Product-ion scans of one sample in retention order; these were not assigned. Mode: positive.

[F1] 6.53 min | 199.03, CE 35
|Ion m/z|rel_int|
|:-:|:-:|
|78.8800|23|
|81.0105|38|
|82.0195|75|
|84.8664|135|
|85.9165|104|
|87.9694|112|
|94.9614|50|
|96.9251|308|
|106.9404|41|
|111.0723|212|
|113.0965|23|
|118.9711|81|
|120.8367|137|
|124.9754|38|
|135.0555|57|
|137.9647|128|
|139.1713|80|
|139.8742|59|
|151.1994|75|
|152.8784|685|
|158.0425|825|
|163.1376|533|
|169.2035|197|
|171.0560|131|
|181.0364|999|
|183.8535|29|

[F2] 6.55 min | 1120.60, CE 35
|Ion m/z|rel_int|
|:-:|:-:|
|584.2087|999|

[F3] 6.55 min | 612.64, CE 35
|Ion m/z|rel_int|
|:-:|:-:|
|519.2094|999|
|577.7496|330|

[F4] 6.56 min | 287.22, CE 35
|Ion m/z|rel_int|
|:-:|:-:|
|110.9283|56|
|135.1504|29|
|186.9764|70|
|191.2210|105|
|198.9663|31|
|207.1840|37|
|210.2257|64|
|221.1378|57|
|223.1003|44|
|224.8581|153|
|238.0942|47|
|241.1034|105|
|242.8440|53|
|245.8537|97|
|251.1754|176|
|256.9059|107|
|266.2910|48|
|269.1216|999|
|270.3190|24|
|278.2673|153|

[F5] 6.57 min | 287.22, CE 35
|Ion m/z|rel_int|
|:-:|:-:|
|157.0894|94|
|187.1206|85|
|199.2377|306|
|200.9624|322|
|213.2549|111|
|225.0505|494|
|233.0953|281|
|241.0607|185|
|245.7498|170|
|252.1093|39|
|259.0232|149|
|269.0990|999|

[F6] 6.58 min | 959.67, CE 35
|Ion m/z|rel_int|
|:-:|:-:|
|838.4692|999|

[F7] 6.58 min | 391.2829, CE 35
|Ion m/z|rel_int|
|:-:|:-:|
|148.9727|999|
|167.0644|234|
|261.7257|352|
|279.1298|525|
|280.0655|260|
|333.0690|136|
|351.0440|62|
|375.1156|343|

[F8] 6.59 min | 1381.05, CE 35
|Ion m/z|rel_int|
|:-:|:-:|
|645.0190|466|
|1124.6558|308|
|1320.1124|999|

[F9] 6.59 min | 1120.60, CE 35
|Ion m/z|rel_int|
|:-:|:-:|
|515.8147|999|

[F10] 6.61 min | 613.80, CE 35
|Ion m/z|rel_int|
|:-:|:-:|
|356.8809|197|
|442.8528|804|
|524.0541|127|
|568.7870|999|
|576.4670|271|
|582.0464|711|

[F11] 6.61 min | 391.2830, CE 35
|Ion m/z|rel_int|
|:-:|:-:|
|148.1916|333|
|149.1082|999|
|149.9344|614|
|167.1549|205|
|167.9685|167|
|260.0822|230|
|279.1378|168|
|279.9538|744|
|310.7174|550|
|351.1567|222|
|374.3158|704|

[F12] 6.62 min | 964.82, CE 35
|Ion m/z|rel_int|
|:-:|:-:|
|717.5482|999|

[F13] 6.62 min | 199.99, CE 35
|Ion m/z|rel_int|
|:-:|:-:|
|81.0197|35|
|84.0147|75|
|98.0796|28|
|112.0595|84|
|128.0123|32|
|129.8770|57|
|152.0863|35|
|158.9679|999|
|177.1101|28|
|182.0475|146|

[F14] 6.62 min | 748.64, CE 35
|Ion m/z|rel_int|
|:-:|:-:|
|633.1337|999|
|729.9382|519|

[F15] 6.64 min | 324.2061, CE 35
|Ion m/z|rel_int|
|:-:|:-:|
|211.9946|70|
|212.8809|76|
|268.1434|233|
|269.2130|999|
|307.0782|66|

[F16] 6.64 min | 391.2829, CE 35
|Ion m/z|rel_int|
|:-:|:-:|
|112.9205|161|
|113.9509|91|
|148.9030|999|
|150.0245|372|
|167.0639|264|
|167.9001|199|
|278.8871|241|
|279.9277|813|
|347.2669|127|
|365.3497|276|
|374.0179|281|
|382.9052|98|

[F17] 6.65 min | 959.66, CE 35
|Ion m/z|rel_int|
|:-:|:-:|
|365.3240|143|
|888.4815|999|
|928.4452|560|

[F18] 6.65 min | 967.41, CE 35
|Ion m/z|rel_int|
|:-:|:-:|
|553.7604|999|

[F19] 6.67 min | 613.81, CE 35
|Ion m/z|rel_int|
|:-:|:-:|
|413.2214|154|
|415.0508|95|
|583.1249|327|
|592.7849|221|
|593.6505|999|

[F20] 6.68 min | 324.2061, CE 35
|Ion m/z|rel_int|
|:-:|:-:|
|148.8919|22|
|268.2637|194|
|269.2259|999|
|318.0690|41|

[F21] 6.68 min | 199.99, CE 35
|Ion m/z|rel_int|
|:-:|:-:|
|111.0928|26|
|158.9307|999|
|182.0531|127|

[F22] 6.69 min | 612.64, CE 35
|Ion m/z|rel_int|
|:-:|:-:|
|425.2134|999|

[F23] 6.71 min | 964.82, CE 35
|Ion m/z|rel_int|
|:-:|:-:|
|713.5707|999|

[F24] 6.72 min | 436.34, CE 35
|Ion m/z|rel_int|
|:-:|:-:|
|300.1660|106|
|347.9547|50|
|391.0872|999|
|405.3488|30|
|408.0076|83|

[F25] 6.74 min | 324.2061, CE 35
|Ion m/z|rel_int|
|:-:|:-:|
|212.1258|33|
|268.1777|999|

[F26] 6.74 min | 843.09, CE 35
|Ion m/z|rel_int|
|:-:|:-:|
|555.3245|624|
|824.5964|892|
|826.0981|999|

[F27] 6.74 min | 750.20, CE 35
|Ion m/z|rel_int|
|:-:|:-:|
|215.8113|817|
|475.0301|280|
|609.2285|202|
|649.3532|446|
|688.6903|953|
|695.2533|681|
|705.1737|960|
|708.4799|584|
|709.0882|999|

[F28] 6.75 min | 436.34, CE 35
|Ion m/z|rel_int|
|:-:|:-:|
|283.7372|77|
|390.9965|999|
|395.7853|101|
|419.2030|116|

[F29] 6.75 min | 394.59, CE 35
|Ion m/z|rel_int|
|:-:|:-:|
|188.1139|449|
|348.0191|207|
|349.2167|391|
|351.1207|222|
|353.9337|105|
|356.9743|298|
|377.4183|999|

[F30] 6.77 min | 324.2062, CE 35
|Ion m/z|rel_int|
|:-:|:-:|
|212.1643|27|
|268.1734|999|

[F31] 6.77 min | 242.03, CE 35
|Ion m/z|rel_int|
|:-:|:-:|
|167.8513|23|
|200.8679|999|
|214.1362|26|
|224.0642|134|

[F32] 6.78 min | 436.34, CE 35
|Ion m/z|rel_int|
|:-:|:-:|
|205.7977|128|
|276.2532|53|
|390.7716|999|
|391.4825|73|
|395.0140|111|
|419.1291|110|

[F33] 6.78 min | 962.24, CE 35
|Ion m/z|rel_int|
|:-:|:-:|
|372.1708|473|
|659.6141|197|
|923.8638|999|

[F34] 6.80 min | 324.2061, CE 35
|Ion m/z|rel_int|
|:-:|:-:|
|212.0563|27|
|268.1489|999|

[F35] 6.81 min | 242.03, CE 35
|Ion m/z|rel_int|
|:-:|:-:|
|196.0671|34|
|200.8651|999|
|221.0206|21|
|224.0348|55|
|225.9246|22|

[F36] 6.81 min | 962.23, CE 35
|Ion m/z|rel_int|
|:-:|:-:|
|408.4087|134|
|599.2934|400|
|891.6151|999|
|901.5651|761|
|945.2669|847|

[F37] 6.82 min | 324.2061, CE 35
|Ion m/z|rel_int|
|:-:|:-:|
|201.2195|20|
|212.9928|47|
|264.9634|38|
|268.1212|248|
|269.1758|999|
|279.0854|28|
|306.9688|57|

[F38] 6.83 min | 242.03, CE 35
|Ion m/z|rel_int|
|:-:|:-:|
|178.1796|21|
|200.8821|999|
|224.2504|80|

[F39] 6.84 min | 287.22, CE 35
|Ion m/z|rel_int|
|:-:|:-:|
|199.0663|943|
|205.1280|267|
|211.0657|524|
|224.9674|644|
|230.8757|601|
|245.1605|695|
|245.9285|492|
|264.0385|781|
|269.0564|999|

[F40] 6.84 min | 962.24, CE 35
|Ion m/z|rel_int|
|:-:|:-:|
|345.8909|999|

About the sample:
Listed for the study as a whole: food metagenome, blank sample
MS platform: LTQ-FT (Thermo Fisher Scientific)
Sample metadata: food: Lactic acid bacteria beverages; organism: food metagenome
Data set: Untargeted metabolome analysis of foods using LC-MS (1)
